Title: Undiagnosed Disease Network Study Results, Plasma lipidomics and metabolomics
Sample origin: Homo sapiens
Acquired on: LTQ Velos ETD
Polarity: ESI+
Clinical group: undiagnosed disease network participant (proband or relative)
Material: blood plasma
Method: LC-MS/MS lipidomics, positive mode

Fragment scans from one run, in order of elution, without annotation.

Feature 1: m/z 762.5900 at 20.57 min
184.050 Th / 100, 185.038 Th / 32, 186.016 Th / 12, 378.287 Th / 6

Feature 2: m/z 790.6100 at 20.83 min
184.073 Th / 100, 185.077 Th / 40, 186.078 Th / 39, 187.081 Th / 9, 125.000 Th / 3

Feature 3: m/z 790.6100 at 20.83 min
183.973 Th / 100, 184.956 Th / 46, 185.970 Th / 44, 186.963 Th / 10

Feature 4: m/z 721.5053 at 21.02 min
184.073 Th / 100, 280.300 Th / 20, 185.077 Th / 16, 465.928 Th / 5, 709.239 Th / 5, 224.043 Th / 4, 480.161 Th / 4, 469.975 Th / 4,
526.390 Th / 4, 187.873 Th / 4, 101.028 Th / 4, 239.896 Th / 4, 232.154 Th / 4, 271.746 Th / 4, 682.816 Th / 4, 708.503 Th / 4,
372.125 Th / 4, 266.859 Th / 3

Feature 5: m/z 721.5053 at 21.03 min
184.044 Th / 100, 280.329 Th / 36, 281.346 Th / 25, 597.361 Th / 15, 580.484 Th / 13, 589.347 Th / 8, 578.471 Th / 7, 479.413 Th / 7,
563.474 Th / 6, 643.695 Th / 6, 703.854 Th / 6, 665.279 Th / 6, 184.898 Th / 5, 704.921 Th / 5, 405.322 Th / 5, 662.667 Th / 4,
480.441 Th / 4, 702.483 Th / 4, 590.080 Th / 4, 511.426 Th / 3, 441.368 Th / 3, 661.795 Th / 3

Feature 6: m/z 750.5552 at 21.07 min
184.002 Th / 100, 626.513 Th / 87, 390.320 Th / 76, 625.518 Th / 45, 184.981 Th / 24, 392.335 Th / 18, 361.247 Th / 17, 750.559 Th / 16,
364.229 Th / 16, 732.463 Th / 15, 663.402 Th / 12, 609.542 Th / 11, 387.244 Th / 10, 707.521 Th / 8, 706.489 Th / 7, 359.357 Th / 5,
186.014 Th / 5, 604.582 Th / 4

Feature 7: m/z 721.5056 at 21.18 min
184.073 Th / 100, 185.077 Th / 28, 186.078 Th / 15, 125.000 Th / 3

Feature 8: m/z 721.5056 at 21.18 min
184.053 Th / 100, 185.104 Th / 23, 186.072 Th / 13, 479.427 Th / 5, 480.369 Th / 3, 661.690 Th / 2, 702.601 Th / 2

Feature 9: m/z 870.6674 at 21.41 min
812.572 Th / 100, 490.367 Th / 20, 811.486 Th / 20, 563.505 Th / 7, 685.612 Th / 6, 810.578 Th / 6, 852.171 Th / 4, 824.653 Th / 4,
687.539 Th / 4, 491.386 Th / 4, 462.447 Th / 4, 488.452 Th / 4, 853.624 Th / 3, 769.718 Th / 2, 269.174 Th / 2, 816.380 Th / 2,
492.323 Th / 2

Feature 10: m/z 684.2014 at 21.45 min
341.018 Th / 100, 359.029 Th / 80, 355.070 Th / 65, 221.084 Th / 48, 149.045 Th / 33, 429.089 Th / 33, 225.043 Th / 30, 285.010 Th / 22,
281.051 Th / 20, 400.984 Th / 18, 239.095 Th / 15, 299.062 Th / 14, 266.999 Th / 9, 147.066 Th / 9, 207.032 Th / 8, 475.003 Th / 7,
223.064 Th / 7, 418.995 Th / 5, 167.056 Th / 4, 324.986 Th / 4, 415.037 Th / 3, 295.103 Th / 2

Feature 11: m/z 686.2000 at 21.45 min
343.015 Th / 100, 341.018 Th / 99, 359.029 Th / 79, 361.026 Th / 79, 221.084 Th / 78, 357.068 Th / 76, 355.070 Th / 71, 342.018 Th / 64,
149.045 Th / 61, 431.087 Th / 59, 356.070 Th / 47, 360.029 Th / 46, 225.043 Th / 45, 429.088 Th / 31, 430.089 Th / 25, 239.095 Th / 24,
285.009 Th / 24, 281.051 Th / 24, 223.079 Th / 22, 402.982 Th / 20, 222.085 Th / 20, 299.062 Th / 18

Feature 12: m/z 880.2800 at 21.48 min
237.079 Th / 100, 238.080 Th / 26, 239.076 Th / 23, 311.098 Th / 5, 163.060 Th / 5, 223.064 Th / 4, 312.100 Th / 2, 207.069 Th / 2

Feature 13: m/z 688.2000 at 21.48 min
343.015 Th / 100, 361.026 Th / 84, 357.068 Th / 60, 149.045 Th / 46, 344.016 Th / 40, 345.013 Th / 39, 221.084 Th / 39, 342.018 Th / 38,
223.080 Th / 36, 341.017 Th / 35, 363.023 Th / 35, 362.026 Th / 33, 358.068 Th / 29, 431.087 Th / 28, 359.034 Th / 28, 360.029 Th / 27,
225.043 Th / 27, 151.042 Th / 23, 227.040 Th / 22, 356.070 Th / 21, 287.007 Th / 21, 433.084 Th / 20

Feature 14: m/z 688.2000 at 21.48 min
431.085 Th / 100, 433.060 Th / 93, 432.079 Th / 64, 430.085 Th / 25, 357.096 Th / 22, 343.040 Th / 15, 429.043 Th / 14, 359.047 Th / 13,
356.064 Th / 10, 344.089 Th / 9, 345.021 Th / 9, 358.108 Th / 7, 341.033 Th / 6, 342.046 Th / 6, 355.130 Th / 4, 361.056 Th / 3,
449.046 Th / 3, 223.207 Th / 3, 447.155 Th / 3, 269.050 Th / 2

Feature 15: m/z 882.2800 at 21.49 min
237.079 Th / 100, 239.076 Th / 57, 238.080 Th / 44, 240.077 Th / 11, 163.060 Th / 5, 311.099 Th / 5, 223.064 Th / 5, 313.095 Th / 5,
241.072 Th / 3, 312.099 Th / 3, 207.068 Th / 3, 165.057 Th / 2

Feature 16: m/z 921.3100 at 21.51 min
835.525 Th / 100, 861.513 Th / 42, 836.513 Th / 40, 862.507 Th / 29, 653.477 Th / 17, 490.284 Th / 13, 860.425 Th / 13, 783.788 Th / 13,
884.381 Th / 12, 903.670 Th / 11, 886.264 Th / 10, 533.220 Th / 10, 816.462 Th / 9, 865.715 Th / 9, 868.643 Th / 9, 622.368 Th / 7,
818.398 Th / 7, 397.105 Th / 6, 571.217 Th / 6, 651.981 Th / 6, 847.357 Th / 5, 309.032 Th / 5

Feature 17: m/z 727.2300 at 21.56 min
364.254 Th / 100, 709.760 Th / 75, 404.038 Th / 64, 390.031 Th / 58, 627.433 Th / 38, 710.677 Th / 33, 538.496 Th / 33, 708.650 Th / 32,
390.705 Th / 28, 367.143 Th / 28, 395.438 Th / 23, 392.340 Th / 22, 579.411 Th / 20, 667.492 Th / 19, 550.072 Th / 19, 623.355 Th / 18,
629.850 Th / 18, 567.852 Th / 17, 698.533 Th / 16, 666.579 Th / 13, 683.550 Th / 13, 602.638 Th / 12

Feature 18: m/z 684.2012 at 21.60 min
341.018 Th / 100, 359.029 Th / 78, 355.070 Th / 71, 221.084 Th / 48, 429.088 Th / 42, 149.045 Th / 33, 225.043 Th / 28, 285.010 Th / 20,
281.051 Th / 18, 239.095 Th / 16, 400.984 Th / 15, 299.062 Th / 14, 147.066 Th / 9, 266.999 Th / 9, 207.032 Th / 8, 475.004 Th / 7,
223.064 Th / 6, 418.995 Th / 5, 167.055 Th / 4, 295.103 Th / 3, 489.055 Th / 3, 415.037 Th / 3

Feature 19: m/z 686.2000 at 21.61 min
343.016 Th / 100, 341.018 Th / 98, 361.026 Th / 95, 359.029 Th / 82, 357.068 Th / 76, 355.070 Th / 73, 221.084 Th / 73, 149.045 Th / 68,
342.018 Th / 52, 225.043 Th / 51, 431.086 Th / 49, 360.029 Th / 45, 356.071 Th / 36, 429.089 Th / 32, 281.051 Th / 27, 239.095 Th / 27,
402.983 Th / 25, 285.010 Th / 24, 430.088 Th / 20, 223.079 Th / 20, 299.060 Th / 18, 222.084 Th / 18

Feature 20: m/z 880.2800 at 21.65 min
237.079 Th / 100, 238.080 Th / 25, 239.075 Th / 23, 163.060 Th / 6, 311.097 Th / 5, 223.064 Th / 4

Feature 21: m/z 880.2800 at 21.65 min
831.137 Th / 100, 237.083 Th / 19, 830.361 Th / 16, 609.117 Th / 6, 239.093 Th / 6, 238.047 Th / 4, 608.196 Th / 3, 828.971 Th / 3,
311.068 Th / 3, 607.240 Th / 2

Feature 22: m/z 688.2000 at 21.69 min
343.015 Th / 100, 361.025 Th / 74, 357.067 Th / 61, 344.015 Th / 44, 149.045 Th / 43, 345.012 Th / 41, 342.016 Th / 37, 221.084 Th / 36,
362.026 Th / 36, 360.027 Th / 36, 223.080 Th / 36, 225.043 Th / 35, 363.024 Th / 31, 359.059 Th / 26, 431.084 Th / 26, 341.017 Th / 25,
358.067 Th / 23, 433.086 Th / 23, 669.437 Th / 22, 287.007 Th / 21, 226.044 Th / 21, 356.071 Th / 19

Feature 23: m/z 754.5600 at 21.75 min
393.246 Th / 100, 392.237 Th / 63, 394.214 Th / 53, 362.213 Th / 27, 736.487 Th / 26, 363.196 Th / 17, 361.223 Th / 17, 735.521 Th / 4,
613.513 Th / 3, 295.261 Th / 3, 294.248 Th / 2

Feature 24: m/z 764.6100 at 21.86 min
184.002 Th / 100, 185.012 Th / 24, 185.992 Th / 10

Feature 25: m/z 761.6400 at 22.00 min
184.017 Th / 100, 185.022 Th / 28, 743.634 Th / 24, 186.072 Th / 11, 742.739 Th / 3

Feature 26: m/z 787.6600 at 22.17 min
183.998 Th / 100, 185.085 Th / 28, 769.613 Th / 18, 186.100 Th / 11

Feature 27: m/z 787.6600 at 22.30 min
184.047 Th / 100, 769.729 Th / 27, 185.055 Th / 25, 186.032 Th / 5, 768.677 Th / 5

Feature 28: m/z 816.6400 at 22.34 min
184.020 Th / 100, 185.028 Th / 25, 186.017 Th / 11, 816.648 Th / 9, 798.636 Th / 8, 797.700 Th / 7, 757.541 Th / 5, 773.371 Th / 5,
693.414 Th / 4, 807.762 Th / 4, 799.522 Th / 4, 675.493 Th / 3, 454.189 Th / 3, 369.241 Th / 2, 760.511 Th / 2

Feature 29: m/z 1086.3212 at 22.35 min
354.969 Th / 100, 429.027 Th / 100, 1037.258 Th / 67, 503.047 Th / 60, 281.051 Th / 44, 1036.516 Th / 35, 340.999 Th / 32, 445.092 Th / 27,
1051.199 Th / 21, 266.953 Th / 15, 1050.577 Th / 14, 808.713 Th / 13, 1035.363 Th / 11, 577.053 Th / 11, 1077.517 Th / 11, 324.896 Th / 11,
1068.211 Th / 10, 359.063 Th / 9, 1023.268 Th / 8, 724.439 Th / 7, 1049.525 Th / 6, 371.043 Th / 6

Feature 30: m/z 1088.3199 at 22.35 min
1039.243 Th / 100, 431.144 Th / 61, 355.141 Th / 60, 341.048 Th / 38, 371.026 Th / 32, 505.154 Th / 31, 1053.206 Th / 29, 503.237 Th / 25,
357.179 Th / 25, 429.090 Th / 22, 1028.726 Th / 17, 282.191 Th / 14, 974.642 Th / 13, 1070.007 Th / 12, 356.088 Th / 12, 1038.455 Th / 11,
1003.648 Th / 11, 281.133 Th / 10, 700.615 Th / 9, 359.015 Th / 9, 265.037 Th / 9, 1037.091 Th / 9

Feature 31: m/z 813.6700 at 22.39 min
184.041 Th / 100, 185.095 Th / 29, 795.639 Th / 26, 796.568 Th / 11, 794.695 Th / 10, 186.012 Th / 9, 753.435 Th / 5, 628.641 Th / 4

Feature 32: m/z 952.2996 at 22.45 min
903.174 Th / 100, 237.049 Th / 22, 902.338 Th / 15, 681.100 Th / 11, 607.153 Th / 4, 311.076 Th / 4

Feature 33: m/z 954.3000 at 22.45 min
237.079 Th / 100, 238.080 Th / 25, 239.076 Th / 19, 223.064 Th / 5, 311.098 Th / 5, 163.060 Th / 4, 207.068 Th / 3

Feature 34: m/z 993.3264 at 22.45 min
975.581 Th / 100, 879.631 Th / 67, 984.229 Th / 56, 974.725 Th / 54, 383.117 Th / 53, 976.726 Th / 50, 964.156 Th / 42, 416.012 Th / 41,
933.494 Th / 37, 835.673 Th / 36, 857.670 Th / 34, 934.599 Th / 33, 932.593 Th / 31, 908.754 Th / 30, 703.742 Th / 28, 750.529 Th / 28,
719.368 Th / 24, 853.590 Th / 23, 577.280 Th / 23, 342.687 Th / 21, 795.517 Th / 20, 860.756 Th / 20

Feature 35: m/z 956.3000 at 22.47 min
237.079 Th / 100, 239.076 Th / 51, 238.080 Th / 43, 240.077 Th / 8, 163.060 Th / 5, 223.063 Th / 5, 311.098 Th / 4, 313.095 Th / 4,
312.098 Th / 3, 225.059 Th / 3, 241.074 Th / 2

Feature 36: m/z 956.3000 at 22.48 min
907.134 Th / 100, 906.494 Th / 24, 236.995 Th / 13, 238.042 Th / 6, 239.000 Th / 6, 685.164 Th / 5, 684.040 Th / 4, 683.140 Th / 3,
905.416 Th / 3

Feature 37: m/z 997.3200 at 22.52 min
883.557 Th / 100, 979.617 Th / 82, 844.506 Th / 61, 691.783 Th / 56, 937.646 Th / 54, 952.694 Th / 51, 745.583 Th / 48, 870.461 Th / 43,
546.526 Th / 42, 827.556 Th / 38, 810.528 Th / 35, 912.656 Th / 34, 910.196 Th / 32, 978.588 Th / 32, 744.557 Th / 29, 690.585 Th / 29,
701.733 Th / 27, 685.417 Th / 27, 811.826 Th / 27, 264.875 Th / 24, 547.491 Th / 24, 836.713 Th / 23

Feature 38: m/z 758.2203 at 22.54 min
281.051 Th / 100, 299.062 Th / 74, 341.018 Th / 71, 415.037 Th / 63, 149.045 Th / 61, 359.029 Th / 57, 221.084 Th / 50, 355.070 Th / 49,
225.043 Th / 32, 429.088 Th / 19, 344.977 Th / 17, 239.095 Th / 16, 147.066 Th / 16, 285.010 Th / 13, 326.966 Th / 11, 167.055 Th / 9,
207.032 Th / 8, 475.003 Th / 8, 266.999 Th / 6, 503.108 Th / 5, 400.984 Th / 5, 223.063 Th / 4

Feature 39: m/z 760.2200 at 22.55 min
281.051 Th / 100, 149.045 Th / 91, 299.062 Th / 70, 221.084 Th / 65, 341.017 Th / 56, 417.034 Th / 51, 359.028 Th / 45, 283.048 Th / 45,
343.016 Th / 44, 282.052 Th / 38, 355.069 Th / 37, 225.043 Th / 36, 361.026 Th / 35, 301.059 Th / 34, 415.036 Th / 34, 357.068 Th / 31,
300.062 Th / 30, 342.018 Th / 29, 184.073 Th / 29, 416.037 Th / 28, 147.066 Th / 22, 360.029 Th / 21

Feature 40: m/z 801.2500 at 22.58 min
184.013 Th / 100, 782.606 Th / 20, 184.997 Th / 16, 783.662 Th / 5

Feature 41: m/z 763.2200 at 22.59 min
184.073 Th / 100, 638.584 Th / 76, 149.045 Th / 35, 283.048 Th / 33, 639.587 Th / 24, 343.015 Th / 22, 301.059 Th / 21, 281.051 Th / 21,
418.035 Th / 21, 284.048 Th / 19, 282.051 Th / 19, 344.016 Th / 19, 361.026 Th / 18, 417.035 Th / 17, 357.068 Th / 17, 221.084 Th / 16,
151.041 Th / 16, 300.062 Th / 15, 362.026 Th / 15, 299.062 Th / 14, 302.059 Th / 14, 419.033 Th / 14

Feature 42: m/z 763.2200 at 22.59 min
638.545 Th / 100, 283.060 Th / 68, 506.058 Th / 55, 507.071 Th / 50, 282.037 Th / 44, 639.615 Th / 43, 505.093 Th / 42, 284.027 Th / 42,
281.009 Th / 41, 508.044 Th / 39, 432.051 Th / 34, 431.051 Th / 30, 433.053 Th / 23, 184.014 Th / 20, 285.014 Th / 19, 301.071 Th / 16,
504.074 Th / 14, 434.051 Th / 13, 430.068 Th / 12, 343.012 Th / 11, 357.052 Th / 11, 300.087 Th / 10

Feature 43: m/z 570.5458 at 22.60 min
272.232 Th / 100, 225.147 Th / 55, 299.198 Th / 49, 254.258 Th / 25, 328.267 Th / 18, 135.039 Th / 11, 496.462 Th / 10, 271.228 Th / 10,
123.082 Th / 9, 137.022 Th / 7, 149.078 Th / 6, 207.190 Th / 6, 121.039 Th / 6, 151.132 Th / 4, 158.125 Th / 4, 253.222 Th / 3,
172.134 Th / 3, 163.116 Th / 3, 327.335 Th / 3, 283.194 Th / 3, 553.423 Th / 3, 124.999 Th / 3

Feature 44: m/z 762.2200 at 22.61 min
184.073 Th / 100, 149.045 Th / 79, 283.048 Th / 73, 343.016 Th / 59, 301.059 Th / 56, 281.051 Th / 51, 417.035 Th / 46, 221.084 Th / 43,
361.026 Th / 43, 357.068 Th / 42, 299.062 Th / 41, 151.042 Th / 38, 282.051 Th / 33, 300.063 Th / 32, 419.032 Th / 31, 225.044 Th / 26,
342.016 Th / 26, 223.081 Th / 24, 638.586 Th / 23, 341.018 Th / 23, 356.069 Th / 21, 344.014 Th / 20

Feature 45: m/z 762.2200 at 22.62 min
283.007 Th / 100, 505.016 Th / 93, 507.046 Th / 90, 280.947 Th / 57, 506.022 Th / 51, 281.983 Th / 49, 431.033 Th / 45, 638.570 Th / 40,
433.038 Th / 29, 432.057 Th / 26, 504.066 Th / 23, 184.004 Th / 20, 430.001 Th / 20, 284.087 Th / 20, 343.083 Th / 19, 299.138 Th / 18,
300.992 Th / 16, 285.011 Th / 16, 356.972 Th / 14, 429.034 Th / 14, 342.085 Th / 13, 341.078 Th / 13

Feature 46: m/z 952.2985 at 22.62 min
903.174 Th / 100, 237.058 Th / 20, 902.223 Th / 13, 681.170 Th / 11, 607.250 Th / 5, 311.020 Th / 4, 900.937 Th / 2

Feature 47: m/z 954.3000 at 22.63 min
905.133 Th / 100, 237.014 Th / 18, 904.240 Th / 16, 683.136 Th / 6, 239.038 Th / 5, 238.112 Th / 5, 681.097 Th / 3, 905.819 Th / 3,
682.148 Th / 3, 609.178 Th / 2, 891.125 Th / 2

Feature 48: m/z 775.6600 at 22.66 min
183.956 Th / 100, 184.973 Th / 28, 757.532 Th / 16, 185.979 Th / 8, 756.592 Th / 5, 651.565 Th / 3

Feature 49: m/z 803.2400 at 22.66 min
759.442 Th / 100, 760.513 Th / 49, 183.991 Th / 46, 661.422 Th / 14, 679.501 Th / 10, 414.204 Th / 9, 662.468 Th / 6, 509.085 Th / 5,
491.178 Th / 4, 185.005 Th / 4, 680.570 Th / 4, 784.638 Th / 3

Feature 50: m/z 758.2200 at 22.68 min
281.051 Th / 100, 341.018 Th / 80, 299.061 Th / 76, 149.045 Th / 72, 415.037 Th / 61, 359.028 Th / 59, 221.084 Th / 54, 355.070 Th / 49,
225.043 Th / 32, 429.088 Th / 20, 239.095 Th / 17, 344.977 Th / 15, 147.066 Th / 15, 285.010 Th / 14, 207.032 Th / 10, 167.055 Th / 9,
326.965 Th / 9, 475.003 Th / 9, 400.982 Th / 6, 266.999 Th / 6, 223.064 Th / 5, 503.106 Th / 4

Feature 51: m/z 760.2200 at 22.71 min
184.073 Th / 100, 281.051 Th / 88, 149.045 Th / 83, 299.061 Th / 60, 221.084 Th / 51, 341.017 Th / 46, 417.035 Th / 43, 343.015 Th / 40,
283.049 Th / 39, 359.029 Th / 35, 361.026 Th / 32, 282.052 Th / 31, 357.068 Th / 29, 355.070 Th / 29, 225.043 Th / 26, 415.038 Th / 25,
301.060 Th / 24, 342.019 Th / 24, 147.066 Th / 24, 416.037 Th / 21, 300.061 Th / 20, 360.028 Th / 19

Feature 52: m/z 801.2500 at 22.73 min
183.996 Th / 100, 782.595 Th / 16, 185.007 Th / 13, 783.637 Th / 4

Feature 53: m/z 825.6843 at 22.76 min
183.953 Th / 100, 807.561 Th / 25, 766.488 Th / 21, 765.493 Th / 6, 816.362 Th / 2

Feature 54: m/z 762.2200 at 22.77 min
184.073 Th / 100, 638.585 Th / 98, 146.982 Th / 17, 294.316 Th / 16, 185.077 Th / 11, 283.048 Th / 9, 149.045 Th / 8, 281.051 Th / 6,
343.015 Th / 6, 301.060 Th / 6, 417.034 Th / 6, 299.062 Th / 5, 361.026 Th / 5, 357.067 Th / 4, 151.042 Th / 4, 221.084 Th / 4,
225.043 Th / 4, 342.017 Th / 4, 300.061 Th / 4, 598.591 Th / 3, 282.051 Th / 3, 341.018 Th / 3

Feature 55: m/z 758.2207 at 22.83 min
184.073 Th / 100, 281.051 Th / 78, 299.062 Th / 62, 341.018 Th / 56, 149.045 Th / 53, 359.029 Th / 47, 415.037 Th / 44, 221.084 Th / 41,
355.070 Th / 35, 225.043 Th / 24, 239.095 Th / 15, 344.976 Th / 15, 147.066 Th / 14, 429.088 Th / 11, 285.010 Th / 11, 326.966 Th / 9,
167.055 Th / 7, 207.032 Th / 7, 266.999 Th / 6, 475.005 Th / 5, 400.986 Th / 5, 125.000 Th / 3

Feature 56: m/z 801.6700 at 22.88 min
184.028 Th / 100, 185.049 Th / 18, 783.644 Th / 15, 782.663 Th / 8, 186.105 Th / 5

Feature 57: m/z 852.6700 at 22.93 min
183.945 Th / 100, 793.481 Th / 33, 184.933 Th / 23, 792.453 Th / 13, 629.440 Th / 8, 669.533 Th / 6, 185.956 Th / 5, 822.466 Th / 3,
843.035 Th / 3, 565.171 Th / 3, 833.852 Th / 2, 809.437 Th / 2, 668.530 Th / 2

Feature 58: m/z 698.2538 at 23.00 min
221.085 Th / 100, 225.043 Th / 62, 149.045 Th / 48, 281.051 Th / 40, 295.103 Th / 34, 239.095 Th / 32, 299.062 Th / 30, 207.033 Th / 18,
369.122 Th / 15, 147.066 Th / 12, 355.070 Th / 10, 167.056 Th / 6, 209.012 Th / 5, 313.114 Th / 4, 341.018 Th / 2

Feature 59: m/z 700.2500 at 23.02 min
221.084 Th / 100, 149.045 Th / 61, 225.043 Th / 60, 239.095 Th / 34, 223.081 Th / 31, 281.051 Th / 31, 222.085 Th / 28, 295.103 Th / 24,
299.062 Th / 23, 227.040 Th / 22, 207.032 Th / 20, 283.049 Th / 20, 147.066 Th / 16, 226.043 Th / 16, 282.051 Th / 15, 297.101 Th / 14,
301.059 Th / 13, 300.062 Th / 12, 296.103 Th / 11, 241.092 Th / 11, 151.042 Th / 10, 240.095 Th / 9

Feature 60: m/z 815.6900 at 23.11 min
184.030 Th / 100, 797.673 Th / 29, 185.032 Th / 27, 186.030 Th / 9, 796.962 Th / 3

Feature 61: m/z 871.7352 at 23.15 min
688.623 Th / 100, 812.356 Th / 89, 813.569 Th / 32, 853.716 Th / 30, 852.620 Th / 28, 689.460 Th / 23, 687.966 Th / 21, 825.649 Th / 20,
184.090 Th / 15, 841.680 Th / 15, 854.610 Th / 14, 835.843 Th / 14, 686.382 Th / 12, 809.954 Th / 11, 849.516 Th / 11, 843.158 Th / 10,
829.812 Th / 8, 836.784 Th / 8, 597.349 Th / 8, 773.606 Th / 7, 667.422 Th / 6, 693.532 Th / 5

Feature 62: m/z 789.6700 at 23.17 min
184.024 Th / 100, 185.036 Th / 19, 771.635 Th / 14, 770.662 Th / 8, 186.031 Th / 5

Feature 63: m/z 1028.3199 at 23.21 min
237.079 Th / 100, 238.080 Th / 20, 239.076 Th / 16, 223.064 Th / 6, 311.097 Th / 4, 163.060 Th / 3
